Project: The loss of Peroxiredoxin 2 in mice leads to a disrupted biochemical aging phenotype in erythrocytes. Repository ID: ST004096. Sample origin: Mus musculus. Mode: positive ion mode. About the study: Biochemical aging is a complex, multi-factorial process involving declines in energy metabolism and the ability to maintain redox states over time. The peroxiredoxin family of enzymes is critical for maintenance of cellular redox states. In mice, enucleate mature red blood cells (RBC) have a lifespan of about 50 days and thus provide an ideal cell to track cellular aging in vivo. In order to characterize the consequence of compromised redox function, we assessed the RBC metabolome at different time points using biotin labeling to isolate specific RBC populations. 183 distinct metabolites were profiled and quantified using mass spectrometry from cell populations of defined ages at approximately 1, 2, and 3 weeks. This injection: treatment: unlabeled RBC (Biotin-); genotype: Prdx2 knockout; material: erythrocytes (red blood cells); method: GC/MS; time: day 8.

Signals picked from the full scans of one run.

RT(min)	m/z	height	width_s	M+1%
3.03	251.7	1.8e5	3	-
3.03	222.6	1.3e5	2	-
3.03	214.3	1.1e5	2	-
3.03	213.6	9.7e4	2	-
3.04	252.6	2.6e5	2	-
3.04	229.9	6.8e4	2	-
3.05	94.1	2.0e5	1	-
3.05	233.0	1.6e5	2	-
3.05	232.3	1.2e5	1	-
3.07	217.1	3.0e5	1	-
3.07	88.5	1.5e5	1	-
3.07	203.4	1.1e5	1	-
3.07	216.3	1.1e5	2	-
3.07	129.2	2.6e5	2	-
3.07	203.1	1.6e5	2	-
3.07	217.7	1.5e5	1	-
3.07	159.3	1.5e5	2	-
3.07	208.9	1.1e5	1	-
3.09	122.4	1.0e5	1	-
3.09	170.3	7.8e4	2	-
3.09	265.2	7.6e4	2	-
3.09	99.2	2.6e5	1	-
3.09	280.5	9.0e4	3	-
3.11	98.7	1.2e5	2	-
3.12	128.8	1.4e5	1	-
3.12	159.3	9.1e4	2	-
3.13	166.1	2.0e5	1	14
3.13	121.1	7.6e4	2	-
3.13	142.1	9.1e4	2	-
3.13	282.1	8.0e4	4	-
3.13	129.2	3.0e5	1	-
3.13	128.3	1.6e5	1	-
3.16	152.1	2.7e5	1	-
3.16	243.5	1.8e5	1	-
3.16	135.3	8.3e4	2	-
3.16	121.0	1.0e5	3	-
3.16	137.0	9.4e4	1	-
3.16	109.1	6.7e4	1	-
3.18	186.5	1.3e5	1	-
3.18	185.0	9.3e4	5	-
3.19	98.1	1.3e5	2	-
3.19	67.0	1.7e5	1	-
3.19	137.1	1.2e5	1	-
3.19	94.0	1.1e5	1	-
3.19	115.8	1.1e5	2	-
3.19	138.1	7.3e4	1	-
3.20	183.0	2.8e5	1	-
3.20	139.0	2.3e5	1	-
3.20	115.0	2.2e5	1	-
3.20	117.0	2.0e5	2	-
3.20	95.0	1.6e5	1	-
3.20	65.1	1.5e5	1	-
3.20	81.0	1.3e5	1	-
3.20	145.0	1.3e5	2	-
3.20	105.0	1.3e5	1	-
3.20	119.1	1.2e5	3	-
3.20	92.1	8.4e4	2	-
3.20	60.1	2.6e5	1	-
3.20	144.5	9.7e4	4	-
3.20	143.2	9.3e4	1	-
3.20	80.2	7.6e4	2	-
3.20	95.9	7.1e4	2	-
3.20	88.0	2.0e5	1	-
3.23	221.3	7.0e4	3	-
3.23	66.6	6.9e4	3	-
3.23	187.3	1.7e5	2	-
3.23	206.4	1.2e5	2	-
3.23	67.1	8.6e4	1	-
3.23	102.0	7.2e4	2	-
3.25	193.9	7.1e4	2	-
3.25	205.2	7.2e4	1	-
3.26	96.3	9.8e4	1	-
3.27	146.6	2.3e5	2	-
3.28	187.4	2.0e5	1	-
3.29	87.1	7.8e4	5	-
3.30	154.1	8.2e4	1	-
3.30	97.2	7.2e4	2	-
3.30	93.0	3.1e5	1	-
3.30	95.0	2.8e5	1	-
3.30	117.1	2.4e5	1	-
3.30	153.0	1.4e5	1	-
3.30	158.0	7.7e4	1	-
3.30	186.6	7.3e4	1	-
3.30	94.2	6.9e4	1	-
3.31	151.2	3.1e5	2	-
3.31	145.0	1.1e5	2	-
3.31	68.1	1.0e5	3	-
3.31	96.0	9.7e4	1	-
3.31	118.3	8.8e4	2	-
3.31	51.1	8.5e4	2	-
3.31	144.3	2.5e5	2	-
3.31	116.0	1.7e5	2	-
3.31	209.1	1.1e5	3	-
3.31	54.1	1.1e5	1	-
3.31	115.0	1.0e5	2	-
3.31	88.1	1.3e5	2	-
3.31	205.2	1.3e5	3	-
3.31	206.1	1.0e5	3	-
3.31	90.0	7.1e4	3	-
3.31	102.3	6.9e4	2	-
